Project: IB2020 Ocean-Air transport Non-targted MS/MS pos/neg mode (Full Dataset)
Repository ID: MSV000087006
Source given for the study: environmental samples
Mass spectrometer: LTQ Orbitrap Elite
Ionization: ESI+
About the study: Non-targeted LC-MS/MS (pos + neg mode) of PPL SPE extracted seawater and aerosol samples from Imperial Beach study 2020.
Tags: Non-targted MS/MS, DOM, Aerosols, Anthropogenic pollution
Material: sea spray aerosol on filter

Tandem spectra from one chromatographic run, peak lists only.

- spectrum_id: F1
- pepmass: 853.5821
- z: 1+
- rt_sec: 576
m/z	Rel. Int.
853.582	100
853.724	3
853.786	3
$$$$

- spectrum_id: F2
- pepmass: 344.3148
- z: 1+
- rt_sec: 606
m/z	Rel. Int.
343.046	5
344.060	100
344.112	12
344.329	22
$$$$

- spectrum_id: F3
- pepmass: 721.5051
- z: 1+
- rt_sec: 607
m/z	Rel. Int.
371.162	1
372.164	1
373.158	1
721.505	100
$$$$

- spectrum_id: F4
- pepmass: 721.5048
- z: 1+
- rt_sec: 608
m/z	Rel. Int.
371.160	2
372.165	2
373.159	2
374.164	1
721.504	100
$$$$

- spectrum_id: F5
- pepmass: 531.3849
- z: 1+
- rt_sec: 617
m/z	Rel. Int.
411.306	1
531.384	100
$$$$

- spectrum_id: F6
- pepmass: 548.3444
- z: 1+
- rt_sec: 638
m/z	Rel. Int.
66.005	58
66.882	51
66.939	60
70.072	66
74.029	58
81.069	62
95.085	100
109.063	64
111.116	66
113.095	99
135.081	62
167.105	96
185.059	63
216.027	55
234.953	54
264.848	61
327.207	61
343.791	58
365.210	61
366.662	68
396.888	59
401.032	58
409.177	61
530.286	59
$$$$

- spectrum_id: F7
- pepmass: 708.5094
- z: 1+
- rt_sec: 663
m/z	Rel. Int.
55.967	5
60.992	6
66.072	6
68.018	5
82.049	7
127.122	7
151.051	7
269.105	6
272.125	6
279.998	6
295.082	7
330.674	6
424.406	7
495.264	100
551.325	71
552.919	7
585.861	7
586.664	6
592.107	6
599.005	9
607.381	23
609.628	6
$$$$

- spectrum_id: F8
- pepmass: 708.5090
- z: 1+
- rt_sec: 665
m/z	Rel. Int.
76.970	1
89.058	1
95.084	1
107.084	1
109.099	1
123.115	1
166.111	1
227.197	1
249.178	1
291.690	1
357.673	1
439.201	10
495.264	100
551.326	83
607.388	23
663.454	2
$$$$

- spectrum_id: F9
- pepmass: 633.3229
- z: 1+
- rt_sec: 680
m/z	Rel. Int.
513.374	3
514.374	1
633.323	100
$$$$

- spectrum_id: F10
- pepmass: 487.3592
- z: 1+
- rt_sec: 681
m/z	Rel. Int.
487.358	100
487.411	12
$$$$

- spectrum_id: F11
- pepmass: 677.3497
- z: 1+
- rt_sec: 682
m/z	Rel. Int.
195.099	1
195.769	1
211.095	1
421.220	2
467.370	1
489.351	2
505.345	2
506.355	1
557.400	3
558.402	1
677.350	100
$$$$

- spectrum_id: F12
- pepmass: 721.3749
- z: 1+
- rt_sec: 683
m/z	Rel. Int.
92.068	1
107.106	1
109.101	1
119.027	1
131.918	1
148.974	1
168.110	1
202.095	1
211.093	1
227.128	1
232.052	1
262.727	1
273.008	1
276.912	1
292.326	1
314.274	1
361.721	1
374.278	1
385.747	1
386.189	1
437.211	1
451.532	1
494.834	1
519.793	1
533.383	2
583.010	1
601.428	2
614.131	1
675.125	1
682.615	1
721.375	100
$$$$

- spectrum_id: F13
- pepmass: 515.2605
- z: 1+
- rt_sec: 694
m/z	Rel. Int.
142.938	1
165.087	1
395.311	3
515.261	100
$$$$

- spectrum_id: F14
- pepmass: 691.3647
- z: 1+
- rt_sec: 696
m/z	Rel. Int.
62.058	1
62.932	1
124.953	1
157.864	1
160.005	1
165.816	1
171.793	1
177.960	1
191.178	1
298.125	1
363.658	1
370.195	1
371.163	1
407.201	1
501.596	1
503.368	1
533.378	1
561.177	1
571.413	2
622.099	1
691.365	100
$$$$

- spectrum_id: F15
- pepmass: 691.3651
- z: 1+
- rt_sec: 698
m/z	Rel. Int.
571.417	3
572.417	1
691.365	100
$$$$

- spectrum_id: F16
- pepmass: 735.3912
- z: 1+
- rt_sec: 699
m/z	Rel. Int.
615.442	3
616.447	1
735.391	100
$$$$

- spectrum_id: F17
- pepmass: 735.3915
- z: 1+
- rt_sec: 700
m/z	Rel. Int.
615.441	3
616.447	1
735.391	100
$$$$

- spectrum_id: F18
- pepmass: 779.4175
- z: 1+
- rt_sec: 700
m/z	Rel. Int.
659.465	2
660.472	1
721.376	1
736.100	1
779.416	100
$$$$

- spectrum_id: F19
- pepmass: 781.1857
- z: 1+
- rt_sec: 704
m/z	Rel. Int.
54.016	3
82.891	3
84.889	4
96.914	4
118.840	4
154.010	4
210.947	4
366.336	4
550.819	4
611.850	4
781.185	100
$$$$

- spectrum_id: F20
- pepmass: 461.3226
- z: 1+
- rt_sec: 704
m/z	Rel. Int.
64.096	2
95.085	3
98.022	2
119.085	4
120.088	4
123.091	2
128.067	4
135.080	2
183.132	2
205.195	2
274.058	2
305.258	2
362.210	2
461.319	100
$$$$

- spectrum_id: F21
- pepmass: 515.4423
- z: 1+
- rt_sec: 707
m/z	Rel. Int.
123.041	72
455.348	100
$$$$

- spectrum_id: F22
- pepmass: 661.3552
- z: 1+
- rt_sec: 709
m/z	Rel. Int.
121.144	1
152.020	1
195.098	1
391.242	1
405.221	1
489.355	3
541.404	4
542.406	1
581.394	1
661.355	100
$$$$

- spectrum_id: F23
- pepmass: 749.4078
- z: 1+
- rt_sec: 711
m/z	Rel. Int.
67.082	1
88.103	1
91.869	1
119.028	1
150.867	1
174.204	1
194.227	1
252.852	1
269.307	1
337.224	1
385.177	12
386.180	11
387.178	6
629.458	3
652.905	1
734.331	1
734.457	1
749.406	100
$$$$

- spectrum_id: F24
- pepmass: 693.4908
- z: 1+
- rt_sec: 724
m/z	Rel. Int.
54.015	3
96.873	3
105.062	3
105.068	3
142.938	5
144.865	3
161.132	3
181.083	4
195.099	6
219.840	3
240.105	3
241.140	9
243.901	3
277.319	3
309.276	5
310.281	3
383.242	6
437.250	38
453.354	6
467.370	5
475.338	19
481.389	6
489.350	12
521.378	17
535.396	24
693.484	100
$$$$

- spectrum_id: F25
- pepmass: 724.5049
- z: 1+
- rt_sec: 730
m/z	Rel. Int.
51.901	5
54.965	5
56.974	5
69.914	5
71.052	8
72.938	5
74.906	6
82.970	5
86.925	5
102.043	5
206.823	5
208.200	5
263.016	5
339.152	6
439.203	15
495.264	41
511.259	100
529.268	9
551.326	16
567.320	98
573.625	5
585.326	5
623.386	44
634.490	6
$$$$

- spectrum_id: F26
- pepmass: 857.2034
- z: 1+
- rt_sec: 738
m/z	Rel. Int.
54.029	2
69.092	2
109.992	2
243.142	2
290.057	2
413.996	2
516.985	2
733.627	2
780.993	2
857.202	100
$$$$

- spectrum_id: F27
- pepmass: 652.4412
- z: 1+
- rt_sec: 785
m/z	Rel. Int.
54.989	2
60.970	2
63.049	2
71.086	2
75.950	2
98.877	3
165.950	2
197.865	2
311.293	3
317.302	2
342.111	3
361.972	2
366.148	2
397.154	8
402.167	2
448.078	2
467.233	33
516.948	2
522.579	2
537.310	100
607.388	10
628.384	2
648.619	2
$$$$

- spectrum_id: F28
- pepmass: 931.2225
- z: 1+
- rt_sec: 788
m/z	Rel. Int.
56.994	2
91.120	2
96.128	2
97.118	3
132.829	3
132.838	2
136.842	2
143.156	3
187.226	2
210.005	3
236.200	3
376.016	2
399.061	2
445.738	3
808.311	3
931.220	100
$$$$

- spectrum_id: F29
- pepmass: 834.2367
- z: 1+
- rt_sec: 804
m/z	Rel. Int.
91.057	38
149.044	18
167.055	54
169.051	10
221.084	19
225.042	32
226.043	11
227.022	9
239.094	88
240.095	26
241.091	21
268.978	14
285.008	19
286.009	10
287.008	10
299.060	100
300.062	43
301.058	45
303.019	16
304.018	6
326.971	6
344.973	14
346.974	10
355.069	81
356.069	39
357.067	48
359.026	41
360.026	24
361.024	31
373.081	13
374.081	8
375.079	10
415.035	10
417.036	12
418.993	9
420.992	9
$$$$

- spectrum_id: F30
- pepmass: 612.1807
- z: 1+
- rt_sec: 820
m/z	Rel. Int.
91.057	42
114.073	8
149.044	9
167.055	29
168.055	4
169.051	6
221.083	10
223.080	4
225.042	4
239.094	49
240.095	16
241.091	26
268.978	7
270.975	7
285.008	21
286.009	9
287.009	14
288.986	4
299.061	36
300.061	15
301.058	33
303.019	12
304.020	5
305.017	10
344.975	5
346.973	8
355.069	59
356.069	36
357.067	100
373.078	9
374.079	6
375.077	17
417.033	9
418.993	5
419.993	5
420.991	20
$$$$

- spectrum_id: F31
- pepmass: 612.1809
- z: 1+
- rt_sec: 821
m/z	Rel. Int.
91.057	44
114.073	7
149.044	9
167.055	27
168.054	4
169.051	7
221.084	10
223.079	5
225.041	4
239.094	56
240.095	17
241.091	26
268.977	8
270.974	6
285.008	20
286.009	10
287.009	16
288.986	5
299.061	39
300.061	15
301.058	32
303.019	12
304.020	6
305.017	9
344.976	4
346.973	7
355.069	61
356.069	35
357.067	100
373.078	10
374.079	6
375.077	18
417.033	9
418.993	5
419.995	5
420.992	19
$$$$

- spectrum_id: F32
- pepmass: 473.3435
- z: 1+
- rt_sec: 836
m/z	Rel. Int.
58.916	4
60.971	4
70.101	4
88.063	4
102.007	4
142.938	19
177.810	4
212.941	4
343.894	4
437.228	28
455.995	5
473.347	100
$$$$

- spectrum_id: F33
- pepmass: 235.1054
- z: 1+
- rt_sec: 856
m/z	Rel. Int.
91.039	1
105.042	1
105.064	1
107.085	1
109.101	1
111.053	18
113.963	2
119.085	1
131.974	2
133.101	1
147.116	1
151.038	48
159.117	2
161.132	1
175.111	2
175.148	1
177.090	1
179.106	2
189.091	1
189.128	1
189.163	1
193.123	2
199.148	1
207.029	1
208.883	1
211.928	2
217.086	1
217.122	2
217.158	3
224.928	1
226.893	3
229.902	1
235.106	100
$$$$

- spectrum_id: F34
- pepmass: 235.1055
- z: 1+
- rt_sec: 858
m/z	Rel. Int.
75.103	1
79.039	1
107.085	1
111.053	18
113.963	1
131.974	2
133.101	1
147.116	1
151.038	50
159.117	2
175.075	1
175.112	2
175.147	1
177.091	1
177.127	1
179.106	1
189.090	1
189.126	1
189.163	2
198.114	1
199.148	1
207.138	1
208.883	1
211.927	2
217.123	2
217.158	3
224.928	1
226.894	2
235.106	100
$$$$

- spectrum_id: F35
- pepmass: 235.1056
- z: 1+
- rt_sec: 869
m/z	Rel. Int.
86.096	1
111.053	17
113.963	1
119.022	1
119.085	1
121.101	1
131.085	1
131.974	1
137.059	1
143.084	1
143.942	1
147.116	1
151.039	51
159.117	2
161.060	1
161.132	1
164.180	1
175.112	2
175.148	1
179.107	1
189.091	1
189.127	1
189.164	1
191.106	1
192.056	1
193.085	1
199.147	1
207.054	1
211.926	2
217.050	1
217.085	1
217.120	2
217.159	4
226.893	1
227.077	1
235.106	100
$$$$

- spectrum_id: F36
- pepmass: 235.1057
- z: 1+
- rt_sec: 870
m/z	Rel. Int.
83.049	1
95.085	1
109.101	1
111.053	16
113.964	1
121.101	1
131.975	1
133.101	1
147.081	1
147.117	1
151.039	44
152.850	1
159.117	2
161.096	1
169.222	1
175.076	1
175.112	2
175.148	1
177.092	1
179.107	2
189.091	1
189.128	1
193.086	1
199.149	1
207.081	1
207.100	1
211.928	2
217.087	1
217.123	2
217.158	3
217.196	1
226.143	1
226.894	1
235.106	100
$$$$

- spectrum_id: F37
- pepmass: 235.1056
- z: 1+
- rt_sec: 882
m/z	Rel. Int.
56.914	1
69.891	1
111.053	18
113.963	1
131.974	1
133.100	1
135.081	1
147.116	1
149.132	1
151.038	48
152.041	1
153.164	1
157.101	1
159.116	2
161.059	1
161.095	1
161.132	1
171.116	1
175.074	1
175.111	2
175.147	1
177.127	1
179.105	1
189.091	1
189.126	1
189.163	1
193.085	1
193.121	1
199.148	1
211.927	2
217.086	1
217.121	2
217.157	3
217.195	1
235.106	100
$$$$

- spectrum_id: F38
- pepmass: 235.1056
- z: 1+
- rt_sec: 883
m/z	Rel. Int.
81.070	1
82.026	1
93.069	1
95.085	1
111.053	20
113.963	1
119.085	1
121.101	1
127.126	1
131.974	1
133.101	1
135.081	1
141.830	1
147.116	1
151.039	53
157.101	1
159.117	2
161.095	1
173.096	1
175.076	1
175.111	1
175.147	1
179.107	1
189.090	2
189.127	1
189.163	2
193.085	1
193.159	1
195.012	1
199.148	1
207.053	1
211.927	1
217.085	2
217.123	2
217.158	4
235.106	100
$$$$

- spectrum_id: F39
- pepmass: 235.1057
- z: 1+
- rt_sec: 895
m/z	Rel. Int.
57.020	1
87.033	1
111.053	16
119.085	1
124.888	1
131.974	1
144.820	1
147.116	1
151.039	52
159.115	1
161.059	1
161.095	1
161.132	1
173.132	1
175.074	2
175.110	1
175.147	1
177.127	1
179.106	1
183.935	1
189.090	1
189.126	1
189.162	1
193.085	1
193.122	1
199.147	2
203.070	1
207.080	1
207.101	1
211.926	1
217.085	3
217.122	2
217.159	3
217.194	1
235.106	100
$$$$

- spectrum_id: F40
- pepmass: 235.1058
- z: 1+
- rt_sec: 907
m/z	Rel. Int.
57.075	1
66.006	1
111.053	17
121.100	1
133.101	1
147.117	1
151.039	47
159.117	1
161.096	1
161.132	1
175.075	2
175.111	2
175.147	1
179.107	2
179.123	1
189.091	2
189.164	2
191.106	1
193.122	2
199.148	2
203.070	1
207.082	1
207.101	1
217.085	2
217.122	2
217.159	4
222.145	1
235.106	100
$$$$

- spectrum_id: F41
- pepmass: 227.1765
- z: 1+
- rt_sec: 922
m/z	Rel. Int.
83.085	1
100.112	61
117.138	2
139.087	1
209.164	43
227.175	100
$$$$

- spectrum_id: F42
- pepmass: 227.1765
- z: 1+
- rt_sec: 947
m/z	Rel. Int.
83.085	1
100.112	63
117.138	1
199.075	1
209.164	43
227.175	100
$$$$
